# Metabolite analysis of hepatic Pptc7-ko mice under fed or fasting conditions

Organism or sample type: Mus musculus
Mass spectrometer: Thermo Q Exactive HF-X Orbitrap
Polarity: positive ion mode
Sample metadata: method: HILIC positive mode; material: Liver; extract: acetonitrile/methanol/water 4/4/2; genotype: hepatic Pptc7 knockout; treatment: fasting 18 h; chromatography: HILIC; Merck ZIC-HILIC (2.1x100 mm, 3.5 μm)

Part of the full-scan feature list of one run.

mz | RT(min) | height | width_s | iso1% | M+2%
179.118 | 2.21 | 3.3e5 | 144 | - | -
213.159 | 2.21 | 3.2e5 | 31 | - | -
212.095 | 2.22 | 1.4e6 | 147 | - | -
723.483 | 2.22 | 6.2e5 | 18 | 49 | -
338.341 | 2.22 | 6.2e5 | 21 | 28 | -
316.175 | 2.22 | 3.5e5 | 13 | - | -
239.102 | 2.22 | 3.0e5 | 17 | - | -
330.336 | 2.23 | 3.2e6 | 9 | 22 | -
444.383 | 2.23 | 6.0e5 | 9 | 33 | -
362.326 | 2.23 | 4.5e5 | 61 | - | -
191.154 | 2.23 | 3.4e5 | 31 | - | -
86.097 | 2.25 | 1.1e6 | 14 | - | -
420.237 | 2.25 | 5.0e5 | 7 | 29 | -
104.107 | 2.27 | 1.2e6 | 8 | - | -
268.388 | 2.28 | 5.4e5 | 21 | - | -
437.192 | 2.29 | 3.0e6 | 21 | 28 | -
103.070 | 2.30 | 5.9e5 | 15 | - | -
121.072 | 2.30 | 5.0e5 | 11 | - | -
111.519 | 2.31 | 6.4e5 | 12 | - | -
332.315 | 2.33 | 5.6e5 | 19 | 26 | -
494.565 | 2.33 | 4.7e5 | 11 | - | -
130.159 | 2.34 | 1.7e6 | 22 | - | -
722.508 | 2.34 | 8.0e5 | 28 | - | -
727.464 | 2.34 | 3.5e5 | 84 | - | -
522.596 | 2.34 | 3.3e5 | 13 | - | -
74.097 | 2.37 | 1.4e6 | 4 | - | -
374.362 | 2.38 | 4.1e5 | 10 | 24 | -
540.534 | 2.38 | 3.2e5 | 30 | - | -
443.333 | 2.40 | 3.1e5 | 18 | - | -
161.092 | 2.41 | 2.1e6 | 18 | - | -
244.263 | 2.41 | 1.9e6 | 113 | 20 | -
721.505 | 2.41 | 1.8e6 | 28 | - | -
554.254 | 2.41 | 6.8e5 | 23 | - | -
272.294 | 2.41 | 5.5e5 | 67 | - | -
399.307 | 2.42 | 3.5e5 | 15 | - | -
139.042 | 2.43 | 1.6e6 | 23 | - | -
370.294 | 2.43 | 4.8e5 | 9 | 35 | -
214.252 | 2.43 | 3.7e5 | 74 | - | -
84.045 | 2.43 | 3.3e5 | 13 | - | -
682.307 | 2.44 | 2.5e6 | 26 | - | -
